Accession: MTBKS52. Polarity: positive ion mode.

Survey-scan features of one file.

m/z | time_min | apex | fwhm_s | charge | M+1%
185.998 | 4.20 | 8.1e0 | 4 | - | -
201.008 | 4.21 | 1.3e1 | 4 | - | -
112.020 | 4.21 | 1.1e1 | 7 | - | -
110.017 | 4.21 | 8.1e0 | 6 | - | -
157.994 | 4.23 | 9.1e0 | 4 | - | -
592.255 | 4.23 | 6.1e0 | 6 | - | -
171.994 | 4.24 | 6.1e0 | 3 | - | -
102.031 | 4.24 | 5.9e0 | 5 | - | -
128.953 | 4.25 | 3.0e1 | 12 | - | -
110.022 | 4.25 | 1.1e1 | 20 | - | -
339.077 | 4.26 | 2.4e1 | 3 | - | -
201.010 | 4.27 | 1.1e1 | 3 | - | -
529.051 | 4.28 | 2.5e1 | 3 | - | -
102.095 | 4.28 | 2.1e1 | 16 | - | -
614.114 | 4.28 | 4.1e0 | 4 | - | -
1837.372 | 4.29 | 2.2e1 | 2 | - | -
169.979 | 4.29 | 7.1e0 | 4 | - | -
469.172 | 4.29 | 5.1e0 | 3 | - | -
111.991 | 4.31 | 8.1e0 | 2 | - | -
594.164 | 4.32 | 1.9e1 | 4 | - | -
185.988 | 4.32 | 9.1e0 | 6 | - | -
155.001 | 4.34 | 2.3e1 | 8 | - | -
111.019 | 4.34 | 2.2e1 | 4 | - | -
100.512 | 4.34 | 9.1e0 | 3 | - | -
102.091 | 4.35 | 1.6e1 | 8 | - | -
145.938 | 4.35 | 7.1e0 | 5 | - | -
186.955 | 4.35 | 1.4e1 | 5 | - | -
171.992 | 4.35 | 4.1e0 | 4 | - | -
741.204 | 4.36 | 2.7e1 | 3 | - | -
105.039 | 4.37 | 2.5e1 | 3 | - | -
100.516 | 4.37 | 4.8e0 | 4 | - | -
810.111 | 4.38 | 4.1e1 | 5 | - | -
337.067 | 4.38 | 3.3e1 | 4 | - | -
812.122 | 4.38 | 2.3e1 | 3 | - | -
518.218 | 4.38 | 2.0e1 | 4 | - | -
537.231 | 4.38 | 1.3e1 | 5 | - | -
567.183 | 4.38 | 1.2e1 | 3 | - | -
516.022 | 4.38 | 8.1e0 | 4 | - | -
665.086 | 4.39 | 1.7e1 | 5 | - | -
813.103 | 4.40 | 1.3e1 | 2 | - | -
